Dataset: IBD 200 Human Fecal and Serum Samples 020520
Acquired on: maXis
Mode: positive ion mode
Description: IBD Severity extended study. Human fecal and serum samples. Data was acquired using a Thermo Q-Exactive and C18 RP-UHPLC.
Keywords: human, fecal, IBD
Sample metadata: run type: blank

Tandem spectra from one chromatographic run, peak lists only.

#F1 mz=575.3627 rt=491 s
Mass: 95.086 269.152 270.157 271.150 305.244 306.250 333.253 339.231 340.233 341.229 413.253 473.213 572.381 572.426 573.431 575.356
int: 3 44 8 4 8 4 5 100 31 8 4 4 5 7 20 11

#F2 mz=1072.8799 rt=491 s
Mass: 429.297 496.361 497.359 525.340 587.334 595.384 595.438 596.311 597.408 598.392 599.407 599.444 600.431 665.583 666.572 794.472 856.609 1069.611 1069.665 1069.785 1070.865 1072.874
int: 12 98 27 18 11 7 7 7 7 7 8 9 8 17 14 8 8 9 8 11 12 100

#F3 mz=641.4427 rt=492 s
Mass: 121.015 137.011 153.005 171.017 184.076 333.278 373.297 374.303 389.293 391.309 392.309 393.305 407.301 621.490 625.578 626.578 627.585 638.423 638.474 639.425 639.578 641.445
int: 20 10 9 5 16 7 24 5 6 100 21 5 8 4 46 15 4 5 5 18 5 24

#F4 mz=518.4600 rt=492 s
Mass: 118.999 121.015 137.010 138.012 139.010 147.068 149.046 153.004 155.005 171.017 221.107 224.137 239.115 281.054 299.066 350.776 359.782 368.790 467.336 515.395 516.385 518.452
int: 15 75 100 16 19 35 21 48 17 17 22 17 26 54 42 20 19 16 22 57 40 58

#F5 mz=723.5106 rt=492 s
Mass: 89.062 102.069 115.079 117.093 121.014 133.087 144.078 177.113 184.075 205.109 223.119 233.177 239.116 391.308 392.307 457.390 475.400 476.407 538.524 720.483 721.485 723.501
int: 19 12 11 24 17 26 14 10 100 16 10 13 11 14 12 21 31 22 12 16 60 78

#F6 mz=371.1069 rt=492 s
Mass: 73.048 74.048 91.060 133.014 149.045 250.969 251.973 265.023 267.002 268.002 268.982 269.984 278.976 281.053 282.054 283.034 285.012 286.013 287.010 299.064 300.067 301.063
int: 77 8 8 10 18 18 9 24 100 23 43 11 10 37 9 16 68 22 14 29 10 9

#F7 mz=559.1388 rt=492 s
Mass: 73.048 223.065 224.066 225.062 227.041 252.271 267.004 268.999 281.055 283.052 285.012 286.013 287.011 301.063 355.072 356.075 357.070 358.071 373.099 557.380 557.422 559.134
int: 2 4 4 4 1 1 2 2 2 3 2 2 2 2 3 3 7 3 2 2 3 100

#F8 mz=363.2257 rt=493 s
Mass: 179.003 180.003 181.001 193.018 194.018 194.999 195.999 197.014 198.012 209.014 210.014 210.994 211.029 212.029 213.009 214.010 227.024 228.025 229.004 230.002
int: 93 16 11 100 22 58 10 25 4 37 8 15 49 12 20 4 32 7 18 3

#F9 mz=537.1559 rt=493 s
Mass: 73.048 149.047 207.035 223.066 224.067 225.046 267.002 268.003 268.995 269.286 281.054 282.053 285.012 286.014 287.011 299.064 300.065 355.072 356.073 357.070 371.104 372.103
int: 27 6 21 55 12 29 48 12 8 6 34 9 50 13 7 32 9 100 33 23 15 6

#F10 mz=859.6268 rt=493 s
Mass: 117.092 133.088 184.076 185.080 363.222 364.222 365.220 381.302 382.300 387.287 497.384 498.383 511.361 673.502 797.499 798.499 799.514 856.568 857.588
int: 3 4 100 6 17 6 5 8 4 4 7 8 4 6 9 4 7 14 14

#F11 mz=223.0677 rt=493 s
Mass: 73.048 75.026 115.001 117.019 118.999 120.000 133.015 137.010 139.008 151.025 162.969 163.062 164.987 178.962 189.022 191.002 192.003 193.002 196.977 207.034 209.014 210.013
int: 18 8 6 7 20 6 14 9 5 6 7 5 6 8 19 100 13 12 10 68 66 15

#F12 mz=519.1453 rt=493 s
Mass: 73.048 121.015 137.010 147.068 149.046 153.006 167.057 171.014 205.110 221.089 225.044 281.053 282.057 283.046 299.064 300.065 301.061 326.966 344.980 415.041 516.380 517.392
int: 17 27 28 51 59 28 20 12 15 14 12 90 31 18 100 43 19 18 19 15 12 42

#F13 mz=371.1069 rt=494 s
Mass: 73.048 91.059 133.016 147.069 149.046 225.046 248.992 250.971 265.021 267.001 268.002 268.984 269.982 278.977 281.053 282.052 283.034 285.012 286.013 287.010 299.065 301.062
int: 92 11 8 9 22 9 7 18 15 100 31 37 12 9 43 7 20 84 18 13 30 9

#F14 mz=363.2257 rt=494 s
Mass: 179.003 180.003 181.001 193.018 194.020 194.998 195.998 197.013 198.014 199.012 209.013 210.015 210.994 211.029 212.030 213.009 214.009 227.024 228.025 229.004
int: 95 20 10 100 21 52 10 26 6 4 35 7 15 48 11 19 4 34 6 17

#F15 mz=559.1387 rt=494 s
Mass: 73.047 207.034 223.066 224.066 225.062 227.041 252.270 268.998 283.050 285.011 286.013 287.008 299.063 300.065 301.061 355.072 356.073 357.071 358.071 556.396 557.409 559.133
int: 2 2 5 3 5 2 2 3 2 2 2 2 3 2 3 3 3 10 4 2 2 100

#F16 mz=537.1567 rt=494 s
Mass: 73.048 149.047 207.034 223.066 224.066 225.046 267.001 268.002 269.000 269.285 281.053 282.054 285.012 286.012 287.011 299.063 300.064 301.062 355.072 356.072 357.069 371.103
int: 32 6 19 55 10 26 45 14 8 7 35 10 52 15 7 32 7 6 100 39 22 17

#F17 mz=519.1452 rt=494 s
Mass: 73.048 121.015 137.009 139.007 147.067 149.046 153.004 167.056 171.018 221.090 239.111 281.053 282.054 283.049 299.064 300.062 301.060 326.968 344.980 415.048 516.365 517.390
int: 19 47 43 15 38 58 20 14 18 11 19 100 25 18 90 27 10 21 29 12 19 50

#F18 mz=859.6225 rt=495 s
Mass: 89.061 117.091 184.075 185.079 363.223 364.225 365.226 366.224 381.298 382.307 389.306 497.384 498.388 511.368 673.505 797.492 798.500 799.503 800.518 856.572 857.586 859.621
int: 4 4 100 6 36 19 7 3 9 4 3 18 7 3 6 8 4 7 4 13 10 25

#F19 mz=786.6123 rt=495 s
Mass: 101.061 115.077 117.092 133.087 175.137 177.113 184.075 185.079 215.146 233.177 769.672 782.562 783.569 783.654 784.577 786.604
int: 3 3 7 8 6 6 100 4 4 4 6 5 5 4 4 19

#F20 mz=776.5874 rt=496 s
Mass: 89.061 101.063 115.077 117.092 133.087 175.135 177.114 184.074 186.126 188.105 221.140 232.129 233.178 305.246 369.275 497.384 498.386 758.562 772.681 773.563 774.566 776.579
int: 13 11 11 16 24 25 21 100 9 10 9 10 16 22 15 91 25 15 19 10 85 58

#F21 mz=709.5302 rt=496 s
Mass: 89.061 102.069 115.074 117.093 124.083 133.088 144.079 175.134 184.075 185.076 233.175 331.303 353.286 377.306 381.316 403.219 429.295 529.389 706.477 707.179 707.505 709.523
int: 14 9 7 23 9 23 13 14 70 9 11 7 12 9 15 7 7 12 17 12 78 100

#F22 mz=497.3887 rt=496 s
Mass: 69.070 97.100 111.119 118.998 121.015 122.016 123.013 137.010 138.011 139.025 153.005 154.005 155.020 171.016 184.074 205.111 219.211 223.121 239.116 254.251 495.357 497.383
int: 4 8 5 8 100 13 14 71 12 4 45 8 12 20 9 17 4 9 9 6 5 33

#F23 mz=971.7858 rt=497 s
Mass: 497.384 498.387 499.386
int: 100 37 13

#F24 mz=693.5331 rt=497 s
Mass: 89.061 117.092 121.016 124.082 133.088 166.092 175.132 177.116 184.075 185.080 221.139 359.782 361.282 362.341 363.220 364.228 365.217 391.307 414.266 690.489 691.468 693.531
int: 13 7 3 3 15 5 4 8 100 9 4 4 4 6 8 7 8 5 4 7 13 52

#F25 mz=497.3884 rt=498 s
Mass: 69.070 97.101 118.998 121.015 122.016 123.012 137.010 138.011 153.005 155.019 171.017 205.110 221.105 223.120 227.240 239.115 254.251 373.304 475.399 495.259 495.335 497.382
int: 6 6 9 100 16 12 66 12 41 16 12 16 12 15 6 10 9 7 9 6 13 54

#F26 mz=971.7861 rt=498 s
Mass: 497.385 498.387 499.385
int: 100 39 14

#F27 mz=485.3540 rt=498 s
Mass: 77.005 95.086 119.001 121.015 134.995 137.010 139.008 153.005 154.008 155.000 155.022 171.015 173.012 184.072 221.104 239.116 323.241 467.334 468.344 469.350 483.327 483.385
int: 7 10 10 12 16 100 8 68 11 11 18 23 13 8 37 23 17 16 13 13 18 13

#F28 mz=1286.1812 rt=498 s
Mass: 625.581 626.582 627.589 643.591 644.592 645.594 646.591 937.867 938.867 939.870 940.863 1250.146 1251.144 1252.141
int: 19 10 3 100 48 13 4 30 20 14 5 4 6 3

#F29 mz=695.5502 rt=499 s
Mass: 80.056 89.061 115.075 117.093 133.087 137.009 146.095 175.135 177.113 184.076 185.077 233.177 363.224 373.301 391.309 407.304 517.384 641.383 692.490 693.462 693.529 695.547
int: 7 13 8 22 18 8 8 15 11 100 9 8 17 7 8 7 11 14 15 24 70 68

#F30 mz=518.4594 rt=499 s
Mass: 121.015 137.010 139.006 147.068 149.046 153.006 155.019 171.016 184.076 221.149 223.121 317.210 323.243 350.278 359.281 368.294 457.390 475.400 515.326 515.380 516.388 518.457
int: 63 78 13 18 18 46 18 21 15 14 15 16 18 17 19 15 13 17 14 70 39 100

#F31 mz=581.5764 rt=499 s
Mass: 61.011 75.028 77.006 95.017 97.048 99.064 101.042 113.079 115.059 127.096 131.091 147.085 184.075 253.291 295.285 311.279 313.293 329.290 330.292 331.305 579.385 581.569
int: 15 9 100 15 9 30 28 47 11 13 10 11 16 11 23 13 22 28 10 18 14 41

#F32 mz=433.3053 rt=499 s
Mass: 164.987 165.989 166.985 179.003 180.004 180.983 182.978 194.998 195.999 196.977 197.013 198.992 210.995 213.009 214.992 229.005 249.081 263.098 267.095 431.313 431.350 433.308
int: 47 11 7 100 9 37 8 51 7 7 20 12 10 25 10 17 7 6 7 6 8 13

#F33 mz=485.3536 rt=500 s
Mass: 95.087 109.102 118.999 121.016 135.119 137.010 138.010 149.133 153.005 154.009 155.000 155.020 171.017 221.103 239.114 240.120 301.172 323.244 467.336 468.340 469.353 483.338
int: 11 14 15 11 8 100 12 8 51 13 9 30 36 16 38 9 8 12 31 14 16 29

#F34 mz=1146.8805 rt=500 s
Mass: 184.081 457.383 475.405 496.361 497.365 498.364 499.401 503.380 531.409 577.518 650.494 657.437 665.558 671.624 672.460 817.604 1142.853 1142.957 1143.845 1144.693 1144.837 1146.872
int: 6 8 10 33 11 10 7 6 7 6 5 6 10 10 12 6 9 6 11 6 20 100

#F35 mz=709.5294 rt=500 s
Mass: 87.045 89.060 101.061 117.093 124.082 131.070 133.087 175.135 177.114 184.075 221.140 233.176 331.308 353.287 381.311 403.215 524.412 706.483 707.173 707.407 707.507 709.523
int: 8 17 8 33 10 10 26 10 12 76 9 17 9 11 18 11 7 15 15 10 76 100

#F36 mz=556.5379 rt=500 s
Mass: 73.048 83.086 137.010 207.033 223.066 224.069 225.060 252.272 266.287 267.002 270.280 281.052 284.299 285.011 286.013 299.063 300.070 355.073 356.072 357.071 553.376 554.376
int: 31 15 16 24 100 17 21 29 17 38 28 30 23 31 15 44 14 64 33 28 72 67

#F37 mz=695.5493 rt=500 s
Mass: 89.061 101.061 102.070 115.075 117.093 121.015 124.082 133.086 137.009 175.135 177.114 184.077 185.078 363.222 364.224 391.309 475.404 692.452 692.492 693.469 693.532 695.545
int: 28 8 11 8 38 10 9 18 13 8 11 91 8 9 9 12 9 14 12 22 79 100

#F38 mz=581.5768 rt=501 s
Mass: 75.026 77.007 95.018 97.102 99.064 101.042 103.058 113.079 117.076 127.097 131.091 184.076 253.293 295.285 311.277 313.293 329.288 331.306 578.410 579.398 579.557 581.572
int: 15 100 19 13 49 34 13 41 32 15 20 17 14 23 18 23 33 26 13 20 21 65

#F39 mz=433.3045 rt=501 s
Mass: 164.987 165.986 166.985 179.003 180.005 180.982 181.982 194.998 196.000 196.976 197.013 198.994 210.992 213.009 214.986 229.003 249.083 265.077 267.092 431.313 431.351 433.299
int: 50 8 9 100 16 33 13 66 7 11 35 14 15 24 13 22 11 7 9 13 9 12

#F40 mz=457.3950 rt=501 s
Mass: 104.985 119.000 121.015 122.016 123.015 137.010 138.010 139.009 151.027 153.005 154.006 155.020 171.016 205.109 223.119 455.284
int: 3 11 100 11 7 52 7 6 3 24 5 9 18 4 3 4

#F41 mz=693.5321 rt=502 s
Mass: 87.046 89.061 99.083 101.061 102.068 115.075 117.094 124.083 133.088 137.010 144.082 175.134 177.114 184.075 185.078 363.224 413.267 690.472 691.458 691.506 691.965 693.530
int: 8 11 6 9 7 5 14 9 15 8 7 7 16 100 6 9 6 12 14 17 5 57

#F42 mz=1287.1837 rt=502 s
Mass: 625.579 626.582 627.575 643.591 644.593 645.589 646.591 937.866 938.866 939.867 940.866 1250.144 1251.150 1252.145
int: 23 10 5 100 59 19 7 26 23 15 5 3 6 4

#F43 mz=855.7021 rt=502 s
Mass: 117.092 133.087 184.076 185.079 363.224 364.220 365.222 377.304 381.300 382.305 385.237 497.383 498.389 499.382 513.377 525.415 671.492 795.487 797.497 798.510 799.515 852.516
int: 5 4 99 7 36 9 7 4 100 21 3 44 18 7 5 4 4 6 11 5 3 4

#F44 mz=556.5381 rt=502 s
Mass: 77.006 83.087 95.084 101.045 113.079 121.105 131.090 207.037 223.066 225.049 252.272 266.287 267.005 267.288 270.280 284.296 299.065 313.298 355.073 356.071 553.374 554.377
int: 25 13 12 12 19 12 12 14 32 26 55 44 13 12 43 27 20 14 26 15 100 58

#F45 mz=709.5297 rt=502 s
Mass: 87.045 89.060 101.062 115.077 117.092 131.071 133.085 144.078 175.133 177.115 184.076 185.079 232.131 233.175 353.288 381.306 475.392 706.463 706.492 707.183 707.508 709.521
int: 9 23 10 11 29 9 16 10 7 14 73 9 8 7 18 34 7 18 19 16 85 100

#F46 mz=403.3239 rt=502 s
Mass: 69.046 151.025 179.003 180.005 181.001 193.019 194.020 194.999 197.014 198.011 209.015 210.991 211.029 213.010 214.005 227.025 229.002 230.005 363.219 364.221 401.307 403.318
int: 7 7 71 8 7 100 12 33 31 6 25 19 49 22 6 28 16 7 17 8 6 14

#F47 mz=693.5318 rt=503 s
Mass: 87.045 89.061 102.068 115.077 117.091 121.014 124.081 131.072 133.088 137.013 144.077 146.096 175.134 177.114 184.076 185.079 391.311 413.270 690.469 691.473 691.968 693.530
int: 8 7 11 6 14 8 10 6 15 5 6 7 7 10 100 11 5 8 9 20 6 64

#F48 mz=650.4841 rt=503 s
Mass: 89.061 101.059 115.076 117.093 121.016 133.088 137.008 146.096 149.044 153.006 175.136 184.076 185.078 323.241 635.537 647.394 647.452 647.504 647.585 648.442 648.528
int: 8 3 5 7 4 5 7 4 4 4 4 100 9 3 4 4 8 6 4 5 4

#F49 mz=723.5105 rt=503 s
Mass: 89.061 101.062 115.076 117.093 121.016 133.087 153.006 166.092 175.133 177.116 184.075 205.110 223.123 233.179 391.309 475.402 476.402 538.531 542.497 720.475 721.492 723.503
int: 25 16 13 36 15 34 16 14 16 11 66 23 21 14 19 34 11 12 12 19 78 100

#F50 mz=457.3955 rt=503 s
Mass: 104.983 118.999 121.015 122.015 123.012 137.010 138.011 153.005 154.006 155.021 171.016 172.018 205.111 455.281
int: 5 16 100 18 5 76 12 26 4 12 16 4 4 5

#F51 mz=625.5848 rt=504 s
Mass: 121.015 122.015 137.010 153.006 171.016 184.075 373.297 391.310 477.992 540.006 558.023 622.031 623.034 624.038
int: 24 5 17 7 4 11 6 13 5 10 4 100 20 4

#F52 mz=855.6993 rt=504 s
Mass: 101.060 133.089 184.076 185.081 363.223 364.228 377.307 381.301 382.306 383.301 385.240 497.384 498.388 499.387 525.418 527.346 673.497 795.481 797.500 798.498 852.568 853.555
int: 4 6 100 9 25 8 4 93 24 3 7 40 14 5 3 3 5 5 9 4 5 4

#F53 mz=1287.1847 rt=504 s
Mass: 391.312 625.577 626.584 627.584 643.591 644.594 645.590 646.592 937.864 938.863 939.876 940.875 1250.158 1251.161 1252.159
int: 3 18 10 6 100 60 20 7 30 22 15 7 4 5 5

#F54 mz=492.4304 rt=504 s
Mass: 119.000 121.015 137.010 139.007 153.006 154.004 155.003 155.023 171.015 173.012 203.093 205.111 221.104 223.121 239.115 389.294 391.308 457.387 473.379 475.399 489.396 490.411
int: 22 100 72 32 57 8 19 14 27 11 15 17 26 9 18 15 8 9 12 17 18 10

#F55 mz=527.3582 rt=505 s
Mass: 153.007 271.135 507.416 508.421 509.345 509.406 525.342 525.428 527.356
int: 3 3 15 10 3 6 100 15 63

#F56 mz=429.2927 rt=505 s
Mass: 119.000 133.051 134.052 135.051 137.010 149.047 153.005 164.988 170.158 171.014 179.003 180.982 184.076 194.998 197.015 198.996 210.995 213.006 214.988 229.005 231.015 267.094
int: 18 27 15 21 24 36 19 47 12 20 99 32 13 100 40 12 27 17 11 17 11 12

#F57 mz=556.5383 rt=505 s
Mass: 77.007 81.072 83.088 97.104 99.063 109.102 113.078 171.015 207.032 223.066 225.047 237.221 252.271 266.286 267.292 270.281 284.298 285.302 355.076 520.512 553.374 554.379
int: 24 26 16 20 32 29 17 22 14 24 19 15 58 69 22 62 39 17 14 14 100 91

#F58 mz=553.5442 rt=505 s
Mass: 69.072 77.006 113.080 123.116 223.063 237.222 252.271 265.256 266.251 266.285 269.289 270.283 283.263 284.297 313.301 331.301 538.529 550.630 551.383 551.432 551.639 553.540
int: 13 25 17 17 18 19 35 12 24 29 15 39 31 31 15 18 16 100 27 17 44 23

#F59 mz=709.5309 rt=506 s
Mass: 80.055 87.046 89.061 102.070 117.092 124.083 133.089 175.135 184.076 331.308 353.287 381.311 382.310 407.299 475.404 706.461 706.505 706.603 706.959 707.167 707.510 709.526
int: 6 7 14 6 13 10 16 12 45 11 8 15 7 6 5 8 10 5 6 13 68 100

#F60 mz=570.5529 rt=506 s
Mass: 77.008 95.088 97.102 123.119 137.008 153.004 253.014 266.287 280.265 282.284 284.297 295.281 298.310 305.240 315.273 552.530 557.302 567.386 567.429 568.396 568.441 568.554
int: 20 14 26 15 13 16 12 100 20 27 77 14 12 16 15 17 18 29 18 33 15 19

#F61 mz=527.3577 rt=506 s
Mass: 121.016 137.009 171.016 271.135 439.320 507.420 508.419 509.420 525.342 525.425 527.354
int: 5 5 3 7 3 26 12 5 100 14 66

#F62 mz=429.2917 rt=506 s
Mass: 86.097 121.015 133.050 137.011 138.009 149.048 153.006 164.987 167.058 171.016 179.003 180.982 184.074 195.000 197.014 198.996 210.998 213.007 214.988 229.002 249.084 267.094
int: 9 8 31 18 10 46 10 24 8 12 100 30 25 53 26 11 18 36 14 14 15 8

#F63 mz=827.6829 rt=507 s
Mass: 184.075 497.384 498.386 499.383 500.385
int: 48 100 40 15 6
